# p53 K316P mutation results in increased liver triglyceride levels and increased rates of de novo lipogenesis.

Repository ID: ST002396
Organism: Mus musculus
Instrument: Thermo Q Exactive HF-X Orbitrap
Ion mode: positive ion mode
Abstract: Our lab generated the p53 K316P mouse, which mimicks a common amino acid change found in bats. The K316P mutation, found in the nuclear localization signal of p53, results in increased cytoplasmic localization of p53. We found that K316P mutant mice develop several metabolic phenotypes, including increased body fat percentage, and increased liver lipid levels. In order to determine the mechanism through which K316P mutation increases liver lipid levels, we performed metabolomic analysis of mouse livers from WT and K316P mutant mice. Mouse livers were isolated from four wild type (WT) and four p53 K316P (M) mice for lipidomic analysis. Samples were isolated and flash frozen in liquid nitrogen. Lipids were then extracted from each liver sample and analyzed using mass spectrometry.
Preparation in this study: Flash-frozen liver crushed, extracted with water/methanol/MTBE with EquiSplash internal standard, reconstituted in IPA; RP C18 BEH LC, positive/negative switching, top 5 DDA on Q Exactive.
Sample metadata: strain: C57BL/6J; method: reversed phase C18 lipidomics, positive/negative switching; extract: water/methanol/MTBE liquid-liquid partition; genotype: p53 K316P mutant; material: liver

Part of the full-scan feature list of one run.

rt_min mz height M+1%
15.36 1450.987 2.4e6 -
15.36 768.555 2.3e6 62
15.36 369.337 1.8e6 -
15.36 282.279 1.8e6 -
15.36 326.378 1.6e6 -
15.36 1700.252 1.4e6 -
15.36 845.744 1.3e6 -
15.36 467.410 1.2e6 -
15.36 522.598 1.2e6 -
15.36 619.309 1.2e6 -
15.38 927.778 3.0e7 67
15.38 990.943 2.8e7 65
15.38 1800.617 8.2e6 116
15.38 1826.632 7.1e6 129
15.38 1821.685 4.5e6 135
15.38 340.394 3.1e6 -
15.38 949.858 2.8e6 68
15.38 1022.912 1.3e6 -
15.38 1781.219 1.3e6 -
15.38 290.269 1.2e6 -
15.40 885.789 2.1e7 60
15.40 243.288 7.6e6 -
15.40 966.890 5.7e6 -
15.40 1411.219 4.6e6 103
15.40 950.910 4.5e6 73
15.40 967.873 4.5e6 -
15.40 949.900 4.3e6 -
15.40 667.603 2.3e6 -
15.40 551.541 2.1e6 -
15.40 1108.788 1.2e6 -
15.40 918.757 1.1e6 -
15.40 971.836 1.1e6 -
15.40 439.379 1.1e6 -
15.40 429.320 1.1e6 -
15.42 369.352 1.1e7 31
15.42 1035.914 6.2e6 -
15.42 964.925 4.4e6 61
15.42 997.900 2.0e6 -
15.42 343.296 1.7e6 -
15.42 769.711 1.5e6 -
15.42 742.684 1.3e6 -
15.42 811.757 1.1e6 -
15.44 760.585 3.5e6 39
15.44 858.827 3.4e6 -
15.44 632.633 2.4e6 -
15.44 649.519 2.0e6 -
15.44 868.740 1.9e6 -
15.44 806.796 1.6e6 -
15.44 1062.942 1.6e6 65
15.44 863.787 1.5e6 84
15.44 617.515 1.1e6 -
15.46 1131.028 2.2e7 77
15.46 1105.012 1.3e7 84
15.46 1157.044 1.2e7 79
15.46 831.744 6.6e6 72
15.46 673.614 5.6e6 45
15.46 998.910 4.0e6 -
15.46 782.570 4.0e6 -
15.46 1135.985 3.8e6 79
15.46 1006.975 3.8e6 61
15.46 559.545 2.4e6 -
15.46 535.545 2.1e6 -
15.46 1162.001 2.1e6 77
15.46 561.561 1.9e6 -
15.46 837.772 1.5e6 63
15.46 994.890 1.4e6 -
15.46 1215.123 1.3e6 -
15.46 1451.224 1.3e6 105
15.46 836.770 1.2e6 -
15.46 904.694 9.3e5 -
15.46 535.473 8.4e5 -
15.49 645.618 5.6e6 46
15.49 832.812 4.2e6 53
15.49 786.601 4.1e6 -
15.49 1032.991 3.6e6 86
15.49 805.729 2.8e6 51
15.49 1109.968 2.5e6 92
15.49 953.840 1.9e6 -
15.49 1078.993 1.8e6 -
15.49 1080.997 9.7e5 -
15.51 647.598 1.2e7 46
15.51 643.603 7.8e6 42
15.51 873.827 3.9e6 -
15.51 810.601 3.8e6 60
15.51 1394.192 3.2e6 111
15.51 268.264 2.6e6 -
15.51 977.846 2.2e6 -
15.51 671.634 1.4e6 -
15.51 1019.919 1.3e6 -
15.51 1573.269 1.2e6 108
15.51 1140.028 8.8e5 -
15.53 619.603 2.8e7 47
15.53 563.541 2.7e7 39
15.53 972.896 2.2e7 69
15.53 916.871 2.1e7 64
15.53 589.556 1.4e7 44
15.53 895.810 9.3e6 54
15.53 621.582 7.8e6 44
15.53 1036.926 7.6e6 80
15.53 921.824 6.2e6 43
